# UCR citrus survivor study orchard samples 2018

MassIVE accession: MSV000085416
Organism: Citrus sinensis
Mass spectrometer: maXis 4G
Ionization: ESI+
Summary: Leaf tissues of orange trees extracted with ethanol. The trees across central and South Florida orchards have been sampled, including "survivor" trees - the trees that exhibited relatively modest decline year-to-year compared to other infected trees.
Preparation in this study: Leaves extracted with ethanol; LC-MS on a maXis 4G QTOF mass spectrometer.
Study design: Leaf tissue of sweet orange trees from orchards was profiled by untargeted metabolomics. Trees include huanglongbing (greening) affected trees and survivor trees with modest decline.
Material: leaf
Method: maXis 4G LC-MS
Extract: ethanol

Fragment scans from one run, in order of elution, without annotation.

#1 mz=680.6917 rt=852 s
#Ion m/z	I(rel) [%]
97.065	24
99.040	30
111.041	24
111.115	25
115.089	38
123.119	24
164.077	59
193.083	44
197.077	44
205.153	24
235.166	24
251.131	30
282.286	45
283.280	32
312.323	44
327.076	24
348.235	36
381.147	30
439.204	28
447.241	28
553.509	28
636.465	24
663.445	27
665.454	24
677.444	36
677.490	39
678.489	31
680.695	100

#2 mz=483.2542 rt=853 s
#Ion m/z	I(rel) [%]
123.043	23
125.121	11
147.004	23
180.072	13
181.086	18
188.126	13
193.086	15
197.080	11
223.052	12
223.106	11
228.994	18
235.131	14
237.108	31
238.121	14
242.047	12
250.124	12
253.125	14
256.262	11
293.176	25
305.782	12
345.240	11
399.171	18
467.262	12
474.323	16
480.268	12
481.192	13
481.249	100
483.253	53

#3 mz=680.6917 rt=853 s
#Ion m/z	I(rel) [%]
123.042	37
164.082	17
169.129	23
177.085	23
179.071	19
197.081	32
205.087	19
228.150	17
237.111	29
241.209	18
252.134	19
264.271	17
265.140	17
294.319	17
297.171	21
311.321	18
312.328	43
337.124	18
381.150	24
383.146	28
447.289	18
495.275	43
552.306	21
663.469	27
677.333	28
677.454	26
678.709	18
680.693	100

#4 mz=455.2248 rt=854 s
#Ion m/z	I(rel) [%]
81.068	14
101.064	17
123.042	65
137.057	52
144.107	18
176.059	16
178.093	16
179.074	18
193.048	16
195.098	39
197.077	26
210.082	20
229.089	30
237.091	15
253.103	36
255.126	27
267.119	19
280.162	17
295.155	16
297.124	24
324.157	15
327.137	23
354.201	15
384.815	22
453.168	27
453.211	100
453.289	26
455.226	64

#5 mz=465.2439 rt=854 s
#Ion m/z	I(rel) [%]
85.102	13
97.067	13
108.049	15
123.041	19
124.044	12
154.100	13
179.075	17
181.081	14
198.013	15
207.068	13
209.076	17
223.053	17
255.974	16
263.110	16
279.156	14
299.087	22
324.168	17
333.192	13
359.176	13
387.180	14
397.202	13
403.312	19
462.358	20
463.199	17
463.224	26
463.294	46
463.336	16
465.246	100

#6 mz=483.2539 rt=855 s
#Ion m/z	I(rel) [%]
123.043	29
137.056	21
163.068	27
165.094	18
177.088	30
178.094	21
179.045	19
179.066	36
197.081	31
209.078	49
225.040	24
235.095	22
237.080	27
267.121	43
293.133	36
293.172	26
295.110	25
295.153	25
297.099	19
350.160	18
353.197	24
403.327	19
463.048	19
480.272	29
481.190	19
481.245	100
481.282	61
483.251	97

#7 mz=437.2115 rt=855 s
#Ion m/z	I(rel) [%]
123.042	72
140.080	20
153.055	20
157.091	29
179.106	25
191.075	23
193.079	22
235.138	21
237.104	36
239.089	22
241.044	22
249.159	24
249.173	23
265.112	30
289.137	22
302.151	25
305.208	20
323.112	20
349.167	20
365.147	23
369.192	25
377.160	19
377.260	19
379.209	43
379.242	22
419.179	20
435.190	66
437.214	100

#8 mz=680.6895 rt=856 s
#Ion m/z	I(rel) [%]
83.085	17
123.040	16
177.130	12
183.062	12
196.069	12
209.084	12
237.110	14
264.278	30
267.114	20
280.034	11
282.275	16
295.146	15
307.164	14
312.324	28
327.075	15
367.172	14
381.189	12
397.175	14
404.176	13
421.228	16
455.218	11
575.280	11
660.670	17
663.449	20
663.708	20
677.448	19
678.465	14
680.690	100

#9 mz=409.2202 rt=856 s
#Ion m/z	I(rel) [%]
83.010	12
111.004	8
121.025	9
121.061	12
123.041	15
135.075	6
150.989	7
163.071	7
163.106	8
179.104	14
181.079	7
215.095	6
237.116	20
253.107	10
263.172	7
291.149	9
303.201	6
305.146	7
321.112	7
333.223	6
349.156	6
352.181	7
353.198	8
391.208	9
407.205	73
407.247	35
407.289	9
409.222	100

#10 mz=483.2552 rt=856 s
#Ion m/z	I(rel) [%]
83.085	16
99.064	17
115.075	17
120.091	20
123.047	31
125.024	24
153.045	20
193.087	23
205.081	17
209.120	20
223.092	20
227.019	18
241.145	17
244.058	17
251.122	27
252.075	23
274.113	17
275.104	17
295.152	74
340.329	20
353.201	22
441.117	21
452.324	19
480.228	40
480.324	18
481.237	96
481.270	56
483.256	100

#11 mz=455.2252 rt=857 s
#Ion m/z	I(rel) [%]
123.043	19
124.043	18
126.065	15
137.056	46
179.066	29
196.991	15
197.078	100
205.018	15
209.082	17
211.096	28
232.801	16
236.133	14
239.126	25
251.099	14
263.124	15
267.122	51
271.317	14
307.143	16
322.982	16
323.128	18
333.207	15
369.187	22
393.244	14
394.161	16
453.220	43
453.238	44
453.285	21
455.221	65

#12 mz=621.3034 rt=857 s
#Ion m/z	I(rel) [%]
123.044	32
153.054	18
177.088	16
178.995	15
181.082	15
194.094	14
198.078	14
211.093	16
227.035	26
247.131	16
255.123	14
277.112	18
311.304	16
312.005	22
350.392	17
368.196	18
370.119	19
387.156	14
434.260	14
491.209	23
533.252	20
545.346	15
561.281	28
575.948	15
618.414	19
618.473	16
619.419	20
621.308	100

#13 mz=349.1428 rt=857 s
#Ion m/z	I(rel) [%]
81.030	2
85.103	1
123.081	2
177.089	1
180.142	1
190.066	1
196.112	1
233.118	2
234.106	1
245.181	2
255.029	2
255.222	2
273.156	2
277.138	2
287.189	2
290.139	1
291.152	1
293.140	2
293.211	2
294.145	1
299.842	1
311.116	1
335.762	2
347.145	1
347.182	5
347.224	3
347.259	3
349.143	100

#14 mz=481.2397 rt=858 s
#Ion m/z	I(rel) [%]
121.062	33
123.082	13
153.052	22
163.074	32
177.088	13
193.115	14
198.085	15
221.120	21
235.115	16
237.107	25
247.090	13
251.066	100
252.076	20
277.178	23
293.100	14
305.170	14
309.133	22
341.168	13
351.183	20
362.189	14
405.302	15
407.185	17
432.128	16
463.297	14
478.238	13
479.226	67
479.260	47
481.242	97

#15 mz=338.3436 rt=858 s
#Ion m/z	I(rel) [%]
97.099	24
100.049	26
113.132	28
123.117	36
135.121	28
139.035	22
171.052	28
177.095	26
177.163	27
181.085	28
183.063	51
205.206	35
209.079	62
211.099	26
219.055	24
221.130	23
225.076	25
253.808	32
275.164	23
279.124	49
291.192	26
292.207	34
303.302	23
321.314	31
323.090	26
336.158	51
336.209	31
338.339	100

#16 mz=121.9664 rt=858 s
#Ion m/z	I(rel) [%]
121.966	25
122.096	100

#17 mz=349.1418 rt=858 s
#Ion m/z	I(rel) [%]
105.069	2
121.072	2
123.043	7
124.084	3
131.060	3
137.050	3
153.091	2
179.145	2
193.083	3
197.034	2
205.087	2
227.164	2
233.118	2
237.110	2
237.150	3
244.169	2
251.091	2
253.103	2
263.196	2
287.130	4
291.120	4
291.231	2
303.276	3
315.152	3
347.141	3
347.182	6
347.256	3
349.145	100

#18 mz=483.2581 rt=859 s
#Ion m/z	I(rel) [%]
123.041	22
151.075	15
152.045	12
153.054	12
155.069	18
167.062	14
177.165	12
179.077	23
195.100	20
197.077	27
223.093	13
226.055	14
237.113	18
241.106	15
251.094	16
265.871	15
289.142	12
293.146	24
295.160	30
309.138	15
351.152	14
353.196	19
395.215	12
480.552	14
480.979	13
481.250	100
481.302	17
483.254	87

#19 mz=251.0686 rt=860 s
#Ion m/z	I(rel) [%]
107.967	17
111.045	20
123.042	14
129.861	13
139.010	18
148.091	13
162.962	8
163.076	21
185.986	13
193.084	30
204.139	28
251.070	100

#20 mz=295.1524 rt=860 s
#Ion m/z	I(rel) [%]
90.977	7
93.059	8
123.041	22
138.065	7
158.963	9
179.073	25
180.075	7
181.086	14
191.062	8
193.089	6
195.006	7
195.068	8
195.095	5
205.121	6
205.159	5
208.107	8
211.968	8
224.089	5
235.091	11
235.128	13
236.105	7
237.108	45
238.121	7
289.876	7
293.140	20
293.169	11
293.304	9
295.151	100

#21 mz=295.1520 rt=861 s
#Ion m/z	I(rel) [%]
123.040	30
137.060	27
158.961	13
159.084	7
164.090	9
179.066	8
191.106	10
193.085	10
194.085	5
195.104	25
196.103	9
209.122	10
213.047	8
220.103	7
221.122	10
223.063	8
223.089	6
223.129	13
236.136	10
237.112	77
243.127	7
248.166	9
249.110	13
277.214	11
293.103	7
293.136	8
293.182	17
295.153	100

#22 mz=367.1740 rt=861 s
#Ion m/z	I(rel) [%]
123.042	43
135.075	12
137.056	51
153.087	11
181.083	22
185.034	13
190.016	13
193.085	17
197.080	31
203.052	11
205.082	12
237.112	46
238.108	11
252.877	12
269.137	12
293.136	19
296.125	16
299.134	13
301.129	12
305.208	13
307.202	24
313.768	12
329.182	14
347.169	12
352.164	13
365.166	52
365.195	55
367.169	100

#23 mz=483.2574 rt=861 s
#Ion m/z	I(rel) [%]
123.041	51
137.061	13
151.077	13
162.907	14
178.085	14
179.102	12
181.087	24
209.112	13
211.098	13
213.011	14
223.091	21
235.105	19
237.109	24
251.088	14
255.112	12
286.876	12
293.158	12
295.149	18
307.158	16
308.986	12
310.138	19
311.148	13
311.196	12
323.147	15
351.176	25
381.225	13
481.255	73
483.261	100

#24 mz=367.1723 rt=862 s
#Ion m/z	I(rel) [%]
121.063	46
123.042	62
137.058	68
163.076	23
164.085	24
167.077	18
179.099	16
195.100	35
196.070	15
209.085	30
223.100	17
237.077	17
237.105	58
251.099	19
253.012	17
281.136	33
293.136	32
305.136	29
307.150	23
307.191	21
327.182	20
331.133	16
349.183	16
365.140	44
365.198	51
365.233	25
365.267	40
367.176	100

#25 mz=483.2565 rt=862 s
#Ion m/z	I(rel) [%]
101.059	13
123.044	24
137.067	20
147.122	13
160.982	10
179.071	13
195.099	14
237.112	14
238.123	20
252.070	11
255.121	13
263.127	13
263.156	13
279.170	11
292.315	21
293.104	14
293.131	24
297.134	12
347.147	12
351.181	15
367.019	12
379.207	12
435.224	11
444.280	16
472.439	11
481.096	12
481.239	70
483.261	100

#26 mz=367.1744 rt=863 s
#Ion m/z	I(rel) [%]
111.006	8
121.060	9
123.043	21
125.021	7
137.058	24
164.082	13
177.089	7
181.079	7
183.060	6
191.068	11
192.106	10
195.098	22
196.070	11
197.075	7
209.082	13
213.051	7
217.030	11
223.090	8
226.219	7
232.084	8
237.115	14
239.095	8
274.148	7
305.134	12
307.158	12
308.227	7
365.196	58
367.174	100

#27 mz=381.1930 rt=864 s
#Ion m/z	I(rel) [%]
122.033	18
123.043	61
153.055	37
169.047	18
173.099	21
179.105	32
192.082	20
195.105	22
205.126	17
207.138	17
209.077	31
237.116	17
245.086	18
249.111	31
257.082	61
258.081	26
281.141	25
282.086	18
293.136	29
311.149	19
313.143	100
313.173	24
314.143	21
319.146	18
322.253	22
323.136	21
349.202	18
379.198	40

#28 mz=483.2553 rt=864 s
#Ion m/z	I(rel) [%]
83.084	19
121.067	16
123.039	26
123.056	16
165.051	18
179.073	17
182.090	19
183.069	22
235.132	23
236.095	21
237.108	18
245.117	20
251.127	18
251.160	27
252.074	25
277.179	16
308.171	17
311.155	22
333.191	19
350.158	17
351.183	32
379.188	18
381.211	20
421.179	17
480.291	17
480.369	17
481.244	98
483.257	100

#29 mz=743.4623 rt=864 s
#Ion m/z	I(rel) [%]
85.100	18
105.073	14
135.116	29
148.996	22
174.184	14
196.111	16
205.123	22
207.133	15
245.126	15
255.120	14
264.272	14
277.222	16
311.140	13
351.026	14
353.196	18
359.074	15
381.234	15
409.392	14
485.281	14
612.354	14
617.446	14
618.446	17
719.955	13
725.678	15
740.701	14
741.621	18
741.696	18
743.466	100

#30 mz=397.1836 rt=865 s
#Ion m/z	I(rel) [%]
113.032	10
123.039	23
131.071	8
153.054	10
175.112	9
179.105	10
181.072	16
209.082	34
218.125	8
220.139	8
223.134	9
237.113	9
238.113	9
247.169	10
267.120	12
268.135	19
283.122	10
307.149	15
309.134	20
309.207	11
325.110	8
347.142	8
357.160	11
395.110	17
395.163	22
395.204	37
395.242	14
397.186	100

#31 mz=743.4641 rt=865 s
#Ion m/z	I(rel) [%]
119.086	10
123.040	25
130.159	9
148.995	23
167.008	9
168.004	13
181.084	9
209.081	14
217.074	8
229.086	9
237.111	18
266.279	8
269.136	23
283.150	13
303.071	9
323.198	15
349.173	13
371.165	9
477.278	9
582.377	10
617.502	10
721.834	9
739.700	15
740.631	12
740.677	9
741.363	15
741.664	17
743.460	100

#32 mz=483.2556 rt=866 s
#Ion m/z	I(rel) [%]
80.947	19
101.069	20
109.064	22
123.041	48
138.064	23
183.061	25
197.079	32
203.146	16
207.099	23
223.095	38
265.100	18
281.131	16
291.148	16
294.141	29
295.155	29
309.170	20
351.183	31
355.174	22
415.026	17
425.219	23
440.832	19
441.114	19
453.249	17
463.974	18
481.204	25
481.240	66
481.278	56
483.258	100

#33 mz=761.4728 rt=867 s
#Ion m/z	I(rel) [%]
121.101	10
148.048	9
148.997	42
166.996	12
185.044	11
233.122	10
237.110	12
315.230	10
323.198	17
325.154	8
329.159	13
367.173	12
372.351	9
385.169	9
457.254	10
478.384	9
483.296	9
499.240	10
595.472	10
611.532	9
617.440	11
635.460	14
743.479	19
758.364	13
759.355	13
759.419	22
759.507	21
761.469	100

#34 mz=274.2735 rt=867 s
#Ion m/z	I(rel) [%]
80.949	3
88.077	4
107.968	5
123.043	2
143.073	2
144.081	2
160.037	2
160.076	3
172.064	3
173.074	3
176.071	4
193.085	3
201.025	3
202.085	4
203.093	2
205.047	3
207.189	1
209.085	2
214.007	2
224.106	2
226.085	4
227.088	3
228.020	1
239.171	3
256.136	4
257.141	4
270.128	3
274.276	100

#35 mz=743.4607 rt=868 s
#Ion m/z	I(rel) [%]
93.071	16
123.041	28
137.057	26
148.998	66
154.060	15
195.002	16
216.922	23
221.078	14
223.092	26
236.229	15
238.080	15
250.108	14
277.178	15
289.103	14
301.205	14
323.194	38
334.236	15
413.275	15
465.245	27
537.283	14
617.459	38
632.478	14
740.377	37
740.627	14
740.790	21
741.457	20
741.681	18
743.455	100

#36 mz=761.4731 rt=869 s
#Ion m/z	I(rel) [%]
80.951	11
101.069	27
148.997	28
170.979	11
189.158	14
253.146	19
323.194	31
335.260	12
357.245	11
369.225	11
442.201	13
465.237	17
570.932	19
617.458	15
619.252	12
634.446	13
635.472	34
645.106	12
662.497	12
743.453	26
743.491	35
744.466	23
746.726	12
757.665	12
758.641	15
759.367	12
759.469	18
761.474	100

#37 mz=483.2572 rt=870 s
#Ion m/z	I(rel) [%]
101.070	11
123.042	39
179.070	25
181.085	19
184.894	12
195.062	11
209.151	16
223.092	34
225.220	11
235.099	26
235.133	12
246.246	11
255.092	11
267.121	23
294.152	16
295.121	22
328.309	11
343.186	11
351.183	20
365.119	12
425.239	12
425.891	11
427.403	13
438.000	13
480.260	16
481.241	45
481.281	36
483.259	100

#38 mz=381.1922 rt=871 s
#Ion m/z	I(rel) [%]
101.072	10
137.057	8
158.966	9
165.052	8
175.032	8
179.068	14
180.074	9
189.045	10
192.821	9
195.062	15
201.088	8
203.034	9
207.064	10
209.081	16
223.099	12
243.114	8
251.131	16
255.107	8
257.078	33
259.094	9
263.128	8
267.119	9
271.093	9
305.141	10
313.144	100
321.125	11
379.177	26
379.206	21

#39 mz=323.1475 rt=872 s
#Ion m/z	I(rel) [%]
95.088	3
121.062	4
123.046	3
135.078	3
155.069	3
168.054	4
179.071	4
198.996	4
209.079	6
217.053	3
225.091	4
229.052	5
230.866	3
235.130	8
238.088	3
251.115	4
261.898	3
267.062	3
271.105	3
281.082	67
282.051	5
282.081	10
287.173	4
299.068	3
299.093	7
321.124	3
321.168	11
323.149	100

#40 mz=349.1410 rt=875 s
#Ion m/z	I(rel) [%]
90.976	5
122.059	4
163.073	5
167.036	6
171.100	4
196.989	7
237.117	4
238.102	5
290.132	6
306.894	7
308.911	3
309.082	4
328.855	3
347.158	6
347.343	5
349.143	100

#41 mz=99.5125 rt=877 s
#Ion m/z	I(rel) [%]
79.001	15
79.995	9
88.003	25
89.003	39
94.000	6
97.009	100
98.006	60

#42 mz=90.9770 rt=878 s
#Ion m/z	I(rel) [%]
78.999	25
83.999	9
84.944	4
88.004	100
89.001	18

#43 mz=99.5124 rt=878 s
#Ion m/z	I(rel) [%]
78.999	12
79.997	4
87.006	7
88.005	54
89.002	28
97.010	100
98.006	30

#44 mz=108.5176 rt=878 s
#Ion m/z	I(rel) [%]
77.999	40
79.000	16
82.995	16
86.006	7
86.865	8
87.005	99
88.004	24
89.009	8
89.953	7
95.013	7
96.009	100
97.009	36
98.015	99
99.009	6
106.015	8

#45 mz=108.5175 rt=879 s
#Ion m/z	I(rel) [%]
77.999	19
86.006	16
87.004	100
88.004	10
96.010	37
97.008	4
98.015	12
105.016	8
106.013	6

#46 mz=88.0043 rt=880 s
#Ion m/z	I(rel) [%]
77.001	21
77.999	100
85.006	43
88.005	18

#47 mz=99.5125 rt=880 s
#Ion m/z	I(rel) [%]
77.998	6
79.000	46
79.996	5
83.999	7
84.995	4
86.941	5
87.007	11
88.004	100
89.002	34
96.009	19
97.010	85
97.034	6
98.008	20

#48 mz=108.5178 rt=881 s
#Ion m/z	I(rel) [%]
77.998	13
82.996	11
86.006	5
87.004	100
96.009	73
98.016	9
99.018	4
105.016	7

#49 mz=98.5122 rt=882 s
#Ion m/z	I(rel) [%]
77.997	33
78.999	14
84.000	8
87.003	75
88.004	61
96.009	100
97.009	53

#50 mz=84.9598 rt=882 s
#Ion m/z	I(rel) [%]
84.081	8
84.960	100

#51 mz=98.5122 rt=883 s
#Ion m/z	I(rel) [%]
77.999	10
82.996	18
86.006	12
87.004	100
88.005	11
96.010	26
97.007	21
